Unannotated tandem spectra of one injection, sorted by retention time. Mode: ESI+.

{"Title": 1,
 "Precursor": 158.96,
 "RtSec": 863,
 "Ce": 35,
 "msms": [[72.03, 4], [90.98, 22], [96.98, 100], [106.99, 7], [112.99, 7], [114.28, 7], [115.02, 18], [116.94, 10], [118.01, 14], [128.89, 11], [131.09, 5], [138.18, 6], [141.07, 10], [147.21, 7]]}

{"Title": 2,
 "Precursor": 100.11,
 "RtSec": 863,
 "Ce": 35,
 "msms": [[57.00, 11], [58.03, 5], [59.02, 7], [71.50, 5], [72.11, 35], [78.36, 5], [79.32, 21], [80.49, 3], [82.09, 6], [83.06, 100], [86.89, 6], [88.18, 16], [90.40, 4], [95.04, 3]]}

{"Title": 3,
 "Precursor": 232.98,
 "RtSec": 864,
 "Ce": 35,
 "msms": [[153.12, 3], [171.23, 5], [174.16, 5], [176.99, 6], [187.12, 4], [191.31, 20], [191.97, 100], [192.97, 13], [194.93, 7], [209.92, 32], [210.88, 4], [215.13, 6], [217.99, 16]]}

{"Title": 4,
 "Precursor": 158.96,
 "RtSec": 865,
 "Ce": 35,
 "msms": [[90.98, 9], [96.97, 100], [107.04, 3], [112.94, 3], [114.32, 4], [114.96, 18], [116.93, 6], [117.97, 11], [128.94, 8], [140.97, 5], [146.81, 3]]}

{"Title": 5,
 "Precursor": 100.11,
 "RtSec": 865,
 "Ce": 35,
 "msms": [[58.03, 6], [58.93, 4], [71.43, 13], [72.07, 24], [79.25, 18], [80.38, 13], [82.03, 8], [83.10, 100], [87.05, 5], [88.11, 18], [90.64, 7], [97.16, 7]]}

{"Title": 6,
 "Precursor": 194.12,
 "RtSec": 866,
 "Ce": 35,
 "msms": [[58.02, 15], [135.02, 77], [138.09, 18], [152.89, 100], [162.14, 6], [166.16, 4], [170.76, 3], [176.07, 12], [177.08, 4], [179.01, 3]]}

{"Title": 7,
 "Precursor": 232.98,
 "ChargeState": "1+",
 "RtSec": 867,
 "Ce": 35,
 "msms": [[153.02, 6], [171.19, 6], [174.17, 7], [177.01, 5], [187.07, 4], [191.23, 17], [191.93, 100], [192.92, 13], [194.95, 6], [209.29, 6], [209.92, 27], [210.85, 5], [215.03, 8], [217.98, 15]]}

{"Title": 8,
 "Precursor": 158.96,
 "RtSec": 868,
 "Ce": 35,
 "msms": [[90.91, 20], [96.90, 100], [106.93, 5], [112.93, 6], [114.02, 5], [114.91, 20], [116.89, 11], [117.89, 12], [128.96, 10], [130.97, 3], [138.03, 4], [140.94, 6], [146.81, 3]]}

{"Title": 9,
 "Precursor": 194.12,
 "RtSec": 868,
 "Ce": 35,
 "msms": [[58.02, 15], [134.43, 5], [135.09, 66], [138.07, 10], [152.94, 100], [162.10, 5], [166.02, 4], [170.93, 5], [176.13, 15], [178.96, 4]]}

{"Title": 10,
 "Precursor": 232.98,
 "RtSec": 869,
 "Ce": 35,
 "msms": [[153.13, 5], [171.27, 5], [174.25, 7], [177.06, 5], [187.11, 4], [191.19, 18], [191.95, 100], [192.94, 10], [195.01, 7], [209.86, 30], [210.90, 5], [215.10, 8], [218.00, 16]]}

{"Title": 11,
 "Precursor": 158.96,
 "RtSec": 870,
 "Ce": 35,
 "msms": [[71.95, 4], [90.99, 17], [96.87, 100], [106.96, 6], [112.95, 6], [114.10, 5], [114.91, 20], [116.96, 11], [118.01, 15], [128.93, 12], [131.12, 5], [138.00, 4], [141.06, 6], [147.15, 5]]}

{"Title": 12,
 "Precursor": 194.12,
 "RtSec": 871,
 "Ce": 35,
 "msms": [[58.03, 15], [134.50, 5], [135.13, 69], [138.11, 11], [148.25, 3], [153.02, 100], [162.14, 6], [170.91, 4], [176.10, 13], [177.15, 4], [179.01, 4]]}

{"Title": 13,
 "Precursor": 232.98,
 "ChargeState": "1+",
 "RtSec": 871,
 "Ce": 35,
 "msms": [[153.15, 6], [171.15, 6], [174.24, 7], [176.94, 5], [187.05, 5], [191.35, 28], [191.97, 100], [192.94, 14], [194.92, 9], [209.74, 40], [210.91, 5], [215.14, 9], [218.12, 17]]}

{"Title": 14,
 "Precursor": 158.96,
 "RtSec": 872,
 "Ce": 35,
 "msms": [[90.96, 18], [96.96, 100], [107.04, 5], [112.96, 6], [114.06, 5], [115.04, 18], [117.10, 9], [117.94, 12], [129.00, 10], [131.06, 5], [137.87, 5], [141.12, 6], [147.18, 5]]}

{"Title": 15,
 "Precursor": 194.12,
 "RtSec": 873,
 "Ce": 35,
 "msms": [[58.04, 19], [113.03, 3], [134.39, 5], [135.02, 74], [138.04, 18], [152.91, 100], [162.09, 5], [166.12, 5], [170.84, 5], [176.05, 17], [177.14, 4]]}

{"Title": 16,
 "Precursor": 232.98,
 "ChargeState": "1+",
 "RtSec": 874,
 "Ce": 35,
 "msms": [[153.03, 5], [171.19, 6], [174.16, 7], [176.98, 6], [187.12, 4], [191.14, 16], [191.97, 100], [193.04, 12], [194.90, 8], [209.08, 3], [209.94, 28], [210.95, 3], [215.14, 8], [217.96, 13]]}

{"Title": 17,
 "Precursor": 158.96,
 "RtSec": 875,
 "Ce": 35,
 "msms": [[90.89, 14], [96.88, 100], [106.95, 5], [112.84, 5], [114.09, 3], [114.94, 20], [116.89, 8], [117.97, 15], [128.84, 9], [131.08, 4], [138.14, 6], [141.09, 5], [146.97, 6]]}

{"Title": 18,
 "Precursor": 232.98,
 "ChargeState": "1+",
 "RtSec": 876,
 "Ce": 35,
 "msms": [[153.04, 5], [171.20, 6], [174.19, 8], [177.02, 5], [187.04, 5], [191.16, 18], [191.93, 100], [193.04, 13], [194.89, 7], [208.99, 4], [209.89, 29], [210.91, 4], [215.14, 8], [217.91, 18]]}

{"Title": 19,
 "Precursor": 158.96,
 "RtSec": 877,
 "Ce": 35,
 "msms": [[76.99, 3], [90.99, 19], [96.92, 100], [107.01, 6], [113.00, 7], [114.09, 3], [114.99, 17], [117.00, 11], [117.97, 12], [128.91, 12], [130.99, 4], [137.94, 5], [141.01, 5], [147.22, 7]]}

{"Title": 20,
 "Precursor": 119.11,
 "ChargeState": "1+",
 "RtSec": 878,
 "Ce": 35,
 "msms": [[56.94, 5], [59.94, 14], [69.06, 69], [75.03, 7], [91.03, 46], [98.43, 100], [101.08, 8], [105.14, 4], [107.35, 58], [108.20, 4], [109.92, 25], [110.82, 8], [116.10, 9], [118.96, 16]]}

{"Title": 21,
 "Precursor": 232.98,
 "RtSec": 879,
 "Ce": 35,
 "msms": [[152.98, 6], [171.17, 6], [174.18, 10], [177.08, 5], [187.06, 5], [191.11, 20], [191.95, 100], [192.98, 14], [194.95, 6], [209.82, 35], [210.92, 5], [215.14, 8], [217.94, 17]]}

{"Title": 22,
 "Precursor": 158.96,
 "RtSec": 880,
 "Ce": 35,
 "msms": [[90.93, 12], [96.92, 100], [107.00, 4], [113.00, 4], [114.12, 4], [114.92, 17], [116.95, 8], [117.90, 12], [128.94, 9], [138.07, 6], [141.10, 4], [147.10, 6]]}

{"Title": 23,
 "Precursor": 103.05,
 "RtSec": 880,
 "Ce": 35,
 "msms": [[59.93, 100], [81.78, 95], [82.60, 4], [90.73, 75]]}

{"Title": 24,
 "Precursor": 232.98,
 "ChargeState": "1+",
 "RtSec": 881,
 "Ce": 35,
 "msms": [[152.99, 7], [171.21, 6], [174.23, 8], [177.07, 5], [187.04, 6], [191.25, 19], [191.93, 100], [192.95, 14], [194.95, 6], [209.81, 33], [210.93, 5], [215.03, 9], [216.12, 3], [217.96, 18]]}

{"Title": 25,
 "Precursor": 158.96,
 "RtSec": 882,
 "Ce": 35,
 "msms": [[77.02, 4], [90.99, 15], [96.94, 100], [106.94, 5], [113.05, 6], [114.22, 7], [115.02, 17], [116.91, 10], [117.94, 15], [128.96, 11], [130.99, 4], [138.26, 6], [140.95, 6], [147.22, 5]]}

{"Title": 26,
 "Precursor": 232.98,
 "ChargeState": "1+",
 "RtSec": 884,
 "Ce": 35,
 "msms": [[153.05, 7], [171.17, 6], [174.24, 9], [177.09, 5], [187.06, 6], [191.26, 23], [191.90, 100], [192.96, 16], [194.89, 8], [209.81, 38], [210.88, 4], [215.15, 9], [216.09, 3], [217.96, 16]]}

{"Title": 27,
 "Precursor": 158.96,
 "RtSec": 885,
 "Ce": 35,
 "msms": [[90.95, 18], [96.92, 100], [106.94, 6], [112.91, 6], [114.13, 6], [114.97, 21], [116.90, 10], [118.00, 14], [128.99, 10], [131.04, 5], [138.14, 9], [140.95, 5], [142.16, 4], [146.83, 4]]}

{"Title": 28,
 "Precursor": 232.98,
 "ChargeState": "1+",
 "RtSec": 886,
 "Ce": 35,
 "msms": [[153.07, 6], [171.14, 8], [174.17, 10], [176.97, 6], [187.10, 6], [191.23, 19], [191.96, 100], [192.92, 14], [194.95, 6], [209.78, 32], [210.83, 5], [215.06, 9], [218.00, 17]]}

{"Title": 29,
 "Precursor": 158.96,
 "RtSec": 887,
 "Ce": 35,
 "msms": [[90.98, 18], [96.86, 100], [100.82, 3], [106.98, 5], [112.82, 6], [115.02, 19], [116.91, 10], [117.93, 15], [128.98, 9], [131.02, 10], [137.99, 4], [140.94, 5], [142.17, 11], [147.09, 5]]}

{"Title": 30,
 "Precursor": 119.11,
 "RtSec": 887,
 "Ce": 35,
 "msms": [[59.97, 24], [69.05, 95], [74.99, 7], [81.05, 4], [87.33, 12], [91.06, 35], [98.48, 100], [101.12, 12], [105.06, 4], [107.36, 83], [109.99, 30], [115.90, 12], [116.60, 5], [118.90, 11]]}

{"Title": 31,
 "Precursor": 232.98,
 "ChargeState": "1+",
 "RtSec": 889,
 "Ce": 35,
 "msms": [[153.02, 5], [171.17, 7], [174.18, 8], [176.99, 4], [187.14, 3], [191.85, 100], [192.95, 13], [194.96, 5], [209.77, 27], [210.80, 4], [215.14, 7], [218.00, 13]]}

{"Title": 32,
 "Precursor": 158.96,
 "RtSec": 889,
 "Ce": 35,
 "msms": [[90.98, 15], [96.90, 100], [106.97, 6], [112.98, 6], [114.23, 6], [114.94, 19], [116.88, 7], [118.00, 13], [128.90, 9], [131.04, 10], [138.21, 6], [140.94, 6], [142.03, 20], [146.91, 3]]}

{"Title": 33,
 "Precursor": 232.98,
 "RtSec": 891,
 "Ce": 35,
 "msms": [[152.99, 6], [171.15, 8], [174.16, 10], [177.04, 5], [187.10, 5], [191.16, 19], [191.96, 100], [192.96, 16], [194.97, 7], [208.93, 3], [209.94, 31], [210.93, 5], [215.09, 8], [218.01, 16]]}

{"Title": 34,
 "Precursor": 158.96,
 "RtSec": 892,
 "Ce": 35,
 "msms": [[90.91, 15], [96.86, 100], [107.02, 4], [112.86, 5], [114.04, 4], [114.92, 17], [116.95, 9], [117.98, 12], [128.90, 9], [131.13, 11], [137.92, 5], [140.99, 6], [142.06, 23], [146.85, 6]]}

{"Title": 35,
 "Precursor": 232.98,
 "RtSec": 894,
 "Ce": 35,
 "msms": [[153.11, 5], [171.15, 8], [174.20, 9], [177.02, 6], [187.07, 6], [191.20, 19], [191.93, 100], [192.97, 15], [194.91, 7], [209.11, 5], [209.90, 28], [210.91, 5], [215.12, 8], [217.97, 14]]}

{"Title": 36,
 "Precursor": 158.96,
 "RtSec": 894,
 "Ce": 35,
 "msms": [[76.94, 3], [90.93, 16], [96.93, 100], [106.99, 5], [112.95, 4], [114.20, 4], [114.92, 20], [116.95, 11], [118.00, 12], [128.96, 11], [131.16, 12], [141.06, 6], [142.14, 18], [146.74, 5]]}

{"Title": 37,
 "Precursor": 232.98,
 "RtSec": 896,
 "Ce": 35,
 "msms": [[153.00, 8], [171.12, 8], [174.19, 11], [176.87, 6], [186.99, 5], [191.26, 25], [191.94, 100], [192.92, 16], [195.00, 8], [209.79, 36], [210.89, 6], [215.07, 9], [216.14, 3], [217.95, 16]]}

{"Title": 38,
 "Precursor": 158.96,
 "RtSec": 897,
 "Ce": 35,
 "msms": [[90.90, 17], [96.89, 100], [106.97, 5], [112.88, 6], [114.01, 4], [115.06, 19], [116.99, 11], [117.98, 13], [128.93, 9], [131.09, 7], [138.27, 5], [141.10, 4], [142.15, 9], [146.88, 5]]}

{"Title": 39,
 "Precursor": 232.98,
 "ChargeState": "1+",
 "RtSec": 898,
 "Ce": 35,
 "msms": [[153.02, 8], [171.23, 7], [174.26, 8], [176.91, 5], [187.07, 6], [191.17, 17], [191.97, 100], [193.03, 16], [194.92, 7], [209.22, 7], [209.92, 27], [210.95, 5], [215.14, 9], [217.98, 16]]}

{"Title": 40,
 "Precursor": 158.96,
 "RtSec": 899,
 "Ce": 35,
 "msms": [[76.89, 4], [90.99, 19], [96.95, 100], [107.02, 7], [112.92, 5], [114.90, 24], [117.01, 9], [117.92, 11], [128.94, 9], [131.07, 5], [141.06, 4], [146.78, 5]]}

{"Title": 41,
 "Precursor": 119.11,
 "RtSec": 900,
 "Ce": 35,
 "msms": [[59.97, 22], [69.05, 83], [75.13, 7], [87.82, 8], [90.47, 6], [91.14, 30], [98.46, 95], [100.03, 7], [101.10, 12], [104.14, 5], [107.32, 100], [110.00, 34], [116.28, 9], [118.94, 17]]}

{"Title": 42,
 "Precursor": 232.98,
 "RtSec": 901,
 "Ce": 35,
 "msms": [[153.09, 6], [171.25, 5], [174.19, 9], [177.06, 5], [187.08, 5], [191.21, 17], [191.94, 100], [192.92, 13], [194.94, 6], [209.89, 30], [210.96, 4], [215.11, 10], [216.08, 3], [217.94, 15]]}

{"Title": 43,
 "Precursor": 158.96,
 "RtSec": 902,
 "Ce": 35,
 "msms": [[77.01, 4], [90.99, 16], [96.88, 100], [106.98, 7], [112.99, 6], [114.99, 20], [116.91, 11], [118.01, 12], [128.99, 10], [131.03, 5], [138.28, 6], [141.02, 5], [147.18, 5]]}

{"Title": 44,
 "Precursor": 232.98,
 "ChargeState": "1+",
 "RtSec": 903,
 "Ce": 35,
 "msms": [[152.98, 7], [171.24, 7], [174.23, 8], [177.07, 5], [187.13, 4], [191.21, 30], [191.91, 100], [192.94, 16], [194.93, 7], [209.11, 5], [209.88, 33], [210.88, 5], [215.08, 10], [218.03, 14]]}

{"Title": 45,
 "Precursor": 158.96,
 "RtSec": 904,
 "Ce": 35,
 "msms": [[91.01, 19], [97.00, 100], [106.91, 7], [112.97, 6], [114.18, 6], [114.98, 18], [116.98, 10], [117.96, 10], [128.97, 9], [131.01, 4], [138.18, 5], [141.00, 7], [146.81, 4]]}

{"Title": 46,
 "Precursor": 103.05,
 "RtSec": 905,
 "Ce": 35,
 "msms": [[59.02, 10], [59.92, 77], [81.81, 100], [90.72, 62]]}

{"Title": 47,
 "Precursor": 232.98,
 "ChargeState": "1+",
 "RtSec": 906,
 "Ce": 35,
 "msms": [[153.04, 4], [171.23, 6], [174.21, 10], [176.87, 5], [187.01, 5], [191.83, 100], [192.87, 12], [194.93, 5], [209.76, 28], [210.90, 4], [215.07, 7], [218.02, 13]]}

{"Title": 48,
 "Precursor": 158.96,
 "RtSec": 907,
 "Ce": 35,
 "msms": [[90.95, 25], [96.87, 100], [106.94, 5], [112.98, 7], [114.02, 3], [115.03, 21], [116.95, 9], [117.95, 14], [128.99, 11], [131.00, 4], [138.21, 6], [141.18, 4], [147.54, 3]]}

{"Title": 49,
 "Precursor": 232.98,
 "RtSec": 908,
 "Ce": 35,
 "msms": [[153.06, 7], [171.14, 7], [174.22, 12], [177.01, 4], [187.04, 6], [191.28, 26], [191.90, 100], [192.94, 17], [194.90, 8], [209.79, 36], [210.90, 5], [215.06, 9], [217.94, 18]]}

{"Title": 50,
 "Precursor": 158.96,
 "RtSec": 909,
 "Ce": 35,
 "msms": [[71.99, 3], [90.88, 20], [96.88, 100], [107.05, 6], [112.99, 6], [114.11, 3], [114.91, 23], [116.96, 10], [118.02, 13], [128.98, 9], [131.01, 5], [137.89, 6], [140.99, 4], [147.08, 5]]}

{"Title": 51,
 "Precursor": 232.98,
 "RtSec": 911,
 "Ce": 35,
 "msms": [[153.06, 7], [171.17, 9], [174.15, 12], [176.93, 5], [187.04, 7], [191.12, 25], [191.93, 100], [192.94, 16], [194.91, 7], [209.15, 5], [209.86, 30], [210.93, 5], [215.09, 11], [217.97, 19]]}

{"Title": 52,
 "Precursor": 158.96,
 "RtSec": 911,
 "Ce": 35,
 "msms": [[90.90, 22], [96.89, 100], [107.00, 6], [112.89, 6], [114.08, 3], [114.99, 21], [117.01, 13], [117.93, 15], [128.95, 10], [131.09, 4], [138.13, 8], [141.07, 5], [146.81, 5]]}

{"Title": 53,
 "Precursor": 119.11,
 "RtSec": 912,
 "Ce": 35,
 "msms": [[59.87, 25], [69.07, 70], [77.16, 4], [91.03, 40], [96.10, 4], [98.38, 100], [99.08, 10], [101.05, 12], [101.90, 5], [107.33, 97], [109.86, 28], [114.07, 4], [116.61, 12], [118.91, 22]]}

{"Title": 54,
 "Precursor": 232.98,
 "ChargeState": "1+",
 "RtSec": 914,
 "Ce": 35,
 "msms": [[153.10, 7], [174.16, 9], [177.03, 6], [187.12, 4], [191.92, 100], [194.95, 6], [209.95, 30], [215.13, 6], [217.93, 16]]}

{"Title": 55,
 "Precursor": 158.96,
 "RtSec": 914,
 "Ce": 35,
 "msms": [[91.02, 18], [97.03, 100], [101.01, 3], [106.99, 5], [113.00, 4], [114.10, 4], [115.02, 19], [117.07, 9], [118.01, 14], [128.91, 9], [131.10, 5], [137.93, 4], [141.08, 4], [147.13, 7]]}

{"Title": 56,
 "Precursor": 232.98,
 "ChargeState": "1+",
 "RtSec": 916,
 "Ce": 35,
 "msms": [[153.03, 6], [174.16, 6], [177.06, 4], [187.12, 3], [191.93, 100], [194.93, 5], [209.90, 30], [215.07, 7], [217.98, 15]]}

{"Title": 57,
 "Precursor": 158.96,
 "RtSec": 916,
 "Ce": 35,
 "msms": [[90.97, 13], [96.88, 100], [107.00, 5], [112.97, 4], [114.28, 4], [114.94, 17], [116.92, 6], [117.99, 12], [128.94, 8], [131.14, 3], [141.07, 3]]}

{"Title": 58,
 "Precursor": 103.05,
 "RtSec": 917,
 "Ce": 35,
 "msms": [[59.95, 66], [81.82, 100], [90.67, 69]]}

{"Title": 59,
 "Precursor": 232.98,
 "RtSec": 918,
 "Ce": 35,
 "msms": [[153.03, 8], [174.18, 6], [176.88, 4], [187.11, 4], [191.98, 100], [194.95, 6], [209.90, 28], [215.08, 8], [217.97, 18]]}

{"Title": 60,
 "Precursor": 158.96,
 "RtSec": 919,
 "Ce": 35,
 "msms": [[91.04, 18], [96.92, 100], [106.98, 6], [112.93, 5], [114.25, 4], [114.96, 18], [116.97, 10], [117.95, 14], [128.98, 9], [131.12, 4], [137.97, 6], [141.03, 4], [146.92, 6]]}

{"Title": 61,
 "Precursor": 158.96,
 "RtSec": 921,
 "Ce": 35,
 "msms": [[91.06, 15], [96.92, 100], [107.03, 5], [112.93, 5], [114.01, 3], [114.94, 21], [116.95, 10], [117.94, 14], [128.91, 11], [131.01, 4], [138.15, 7], [141.00, 5], [146.71, 4]]}

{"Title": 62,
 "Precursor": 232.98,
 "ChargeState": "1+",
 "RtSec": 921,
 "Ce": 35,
 "msms": [[153.02, 8], [174.14, 8], [176.99, 5], [187.00, 5], [191.95, 100], [194.95, 7], [209.86, 29], [215.10, 7], [217.94, 15]]}

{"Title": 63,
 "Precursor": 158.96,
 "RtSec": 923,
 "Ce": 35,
 "msms": [[77.02, 4], [90.88, 15], [96.95, 100], [107.03, 4], [112.93, 5], [114.12, 3], [115.04, 21], [116.91, 9], [117.98, 13], [128.89, 10], [131.16, 3], [138.17, 5], [141.04, 5], [147.29, 4]]}

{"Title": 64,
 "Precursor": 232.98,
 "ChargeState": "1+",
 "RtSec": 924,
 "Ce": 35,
 "msms": [[153.15, 8], [174.22, 9], [176.99, 3], [187.04, 4], [191.91, 100], [195.02, 5], [209.89, 27], [215.11, 8], [217.99, 15]]}

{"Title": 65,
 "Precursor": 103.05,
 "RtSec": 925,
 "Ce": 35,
 "msms": [[59.95, 96], [81.80, 100], [90.71, 58]]}

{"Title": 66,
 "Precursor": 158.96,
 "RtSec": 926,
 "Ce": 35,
 "msms": [[76.97, 3], [91.00, 14], [97.02, 100], [107.01, 6], [112.98, 6], [114.11, 4], [114.97, 21], [116.95, 9], [117.96, 15], [128.96, 11], [131.13, 4], [138.64, 3], [141.00, 5], [146.77, 5]]}

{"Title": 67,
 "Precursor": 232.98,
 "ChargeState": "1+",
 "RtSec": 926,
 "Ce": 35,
 "msms": [[153.11, 9], [174.16, 10], [177.01, 5], [187.05, 4], [191.87, 100], [194.95, 6], [209.92, 34], [215.19, 7], [218.03, 13]]}

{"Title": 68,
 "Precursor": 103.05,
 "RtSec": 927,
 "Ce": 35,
 "msms": [[59.92, 84], [81.80, 100], [82.56, 3], [90.76, 67]]}

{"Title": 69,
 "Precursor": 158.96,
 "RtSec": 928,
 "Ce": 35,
 "msms": [[72.00, 3], [90.99, 19], [96.95, 100], [100.82, 3], [107.03, 6], [113.00, 4], [114.94, 22], [116.96, 9], [117.97, 13], [129.02, 11], [138.21, 6], [141.10, 5], [146.67, 4], [147.54, 3]]}

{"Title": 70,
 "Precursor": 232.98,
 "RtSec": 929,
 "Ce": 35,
 "msms": [[153.11, 8], [174.20, 11], [186.99, 4], [191.95, 100], [195.02, 6], [209.95, 27], [215.13, 8], [217.99, 15]]}

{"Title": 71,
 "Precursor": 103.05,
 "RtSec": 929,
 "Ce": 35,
 "msms": [[58.99, 4], [60.02, 84], [81.80, 100], [90.73, 76]]}

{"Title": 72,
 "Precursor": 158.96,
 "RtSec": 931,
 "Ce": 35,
 "msms": [[90.98, 17], [96.92, 100], [106.91, 5], [112.92, 6], [114.96, 20], [116.89, 8], [117.95, 12], [128.94, 9], [141.12, 3], [146.82, 5]]}

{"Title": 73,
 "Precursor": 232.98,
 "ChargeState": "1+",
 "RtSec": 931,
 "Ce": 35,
 "msms": [[153.06, 7], [174.13, 9], [176.92, 4], [187.16, 5], [191.89, 100], [194.94, 7], [209.81, 28], [215.05, 9], [218.05, 14]]}

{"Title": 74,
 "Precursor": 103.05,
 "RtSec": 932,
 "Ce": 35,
 "msms": [[59.93, 85], [81.83, 100], [90.78, 69], [99.81, 4]]}

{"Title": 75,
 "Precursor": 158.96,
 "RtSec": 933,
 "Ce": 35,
 "msms": [[91.00, 15], [96.91, 100], [106.95, 6], [112.95, 6], [113.97, 3], [114.98, 21], [116.92, 8], [117.94, 13], [128.95, 9], [131.05, 4], [137.95, 5], [140.95, 3], [146.82, 5]]}

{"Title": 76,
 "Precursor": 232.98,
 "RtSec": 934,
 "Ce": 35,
 "msms": [[153.05, 8], [174.15, 10], [176.87, 5], [187.14, 3], [191.94, 100], [194.99, 6], [209.91, 33], [215.09, 8], [218.07, 11]]}

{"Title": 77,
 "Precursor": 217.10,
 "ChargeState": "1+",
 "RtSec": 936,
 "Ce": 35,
 "msms": [[88.99, 47], [105.06, 66], [130.12, 12], [133.05, 12], [147.22, 15], [161.19, 14], [170.95, 46], [173.07, 32], [175.13, 34], [175.96, 43], [189.08, 38], [199.03, 100], [202.57, 14], [217.00, 27]]}

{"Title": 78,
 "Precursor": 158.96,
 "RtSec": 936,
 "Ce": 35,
 "msms": [[91.02, 15], [97.00, 100], [107.00, 4], [112.94, 4], [113.99, 3], [115.04, 18], [117.01, 8], [117.99, 13], [128.94, 9], [141.14, 3], [146.87, 3]]}

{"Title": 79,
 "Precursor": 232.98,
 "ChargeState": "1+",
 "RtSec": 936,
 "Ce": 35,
 "msms": [[153.06, 7], [174.14, 8], [177.07, 4], [187.07, 5], [191.91, 100], [194.85, 5], [209.85, 31], [215.05, 9], [218.09, 15]]}

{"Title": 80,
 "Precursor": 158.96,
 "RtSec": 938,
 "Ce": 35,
 "msms": [[91.05, 15], [97.00, 100], [106.95, 6], [112.88, 5], [114.27, 4], [115.04, 20], [117.02, 7], [118.01, 13], [128.98, 9], [131.08, 3], [137.92, 6], [141.14, 4], [146.79, 3]]}

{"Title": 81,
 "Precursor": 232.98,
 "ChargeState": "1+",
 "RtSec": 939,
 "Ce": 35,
 "msms": [[153.04, 6], [174.22, 9], [175.28, 4], [176.96, 5], [187.14, 3], [191.91, 100], [195.04, 7], [209.85, 33], [215.11, 8], [217.96, 15]]}

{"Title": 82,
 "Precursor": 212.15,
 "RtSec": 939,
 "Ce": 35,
 "msms": [[130.05, 5], [131.11, 6], [153.00, 6], [166.15, 7], [167.25, 4], [170.02, 10], [171.07, 15], [179.97, 73], [184.00, 7], [191.60, 5], [194.09, 73], [195.22, 100], [197.19, 4], [212.20, 4]]}

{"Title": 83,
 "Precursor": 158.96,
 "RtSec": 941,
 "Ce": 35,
 "msms": [[76.97, 3], [90.94, 13], [96.91, 100], [106.95, 5], [113.01, 3], [113.99, 4], [114.95, 16], [116.94, 8], [117.90, 11], [128.98, 9], [131.07, 5], [138.18, 6], [140.97, 3], [146.82, 4]]}

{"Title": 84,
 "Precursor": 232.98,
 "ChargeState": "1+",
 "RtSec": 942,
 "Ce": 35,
 "msms": [[152.97, 6], [174.14, 9], [176.96, 5], [187.15, 3], [191.95, 100], [195.03, 6], [209.90, 28], [215.13, 8], [217.96, 17]]}

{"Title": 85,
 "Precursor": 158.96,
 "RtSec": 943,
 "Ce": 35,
 "msms": [[90.85, 17], [96.88, 100], [100.88, 4], [106.94, 5], [112.97, 4], [114.28, 4], [114.99, 19], [116.99, 9], [117.89, 14], [128.88, 8], [131.02, 3], [138.09, 7], [140.94, 4], [146.84, 4]]}

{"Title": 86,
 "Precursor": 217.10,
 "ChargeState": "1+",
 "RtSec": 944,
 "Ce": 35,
 "msms": [[71.00, 14], [89.03, 46], [105.07, 41], [130.16, 13], [147.17, 12], [161.18, 9], [171.05, 34], [173.11, 10], [175.29, 44], [176.07, 34], [189.05, 39], [196.33, 12], [199.09, 100], [205.35, 10]]}

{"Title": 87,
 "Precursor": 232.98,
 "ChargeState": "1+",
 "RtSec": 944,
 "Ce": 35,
 "msms": [[153.09, 6], [174.16, 10], [177.00, 6], [187.09, 4], [191.99, 100], [194.89, 6], [209.97, 28], [215.05, 10], [217.91, 15]]}

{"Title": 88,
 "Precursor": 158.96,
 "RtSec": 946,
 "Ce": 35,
 "msms": [[76.98, 4], [90.85, 17], [96.93, 100], [107.00, 7], [112.95, 6], [114.95, 18], [116.91, 10], [117.87, 14], [128.95, 10], [131.07, 4], [138.00, 5], [141.09, 4], [146.86, 4], [147.53, 4]]}

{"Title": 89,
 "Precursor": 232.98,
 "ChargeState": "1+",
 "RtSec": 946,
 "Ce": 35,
 "msms": [[153.13, 7], [174.27, 9], [177.03, 5], [191.90, 100], [195.00, 6], [209.89, 29], [215.18, 9], [218.02, 15]]}

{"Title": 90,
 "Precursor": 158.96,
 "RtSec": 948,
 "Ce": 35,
 "msms": [[90.97, 15], [96.90, 100], [106.97, 5], [112.92, 4], [114.21, 3], [114.98, 16], [116.97, 10], [117.95, 13], [129.01, 11], [131.08, 4], [137.99, 5], [141.06, 4], [146.85, 4]]}

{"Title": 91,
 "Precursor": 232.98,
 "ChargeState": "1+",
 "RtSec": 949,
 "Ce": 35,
 "msms": [[153.11, 6], [174.15, 11], [175.25, 3], [177.01, 5], [186.96, 4], [191.87, 100], [194.96, 7], [209.86, 31], [215.13, 8], [217.96, 16]]}

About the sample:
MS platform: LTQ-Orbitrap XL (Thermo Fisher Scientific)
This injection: blank or medium control
Dataset: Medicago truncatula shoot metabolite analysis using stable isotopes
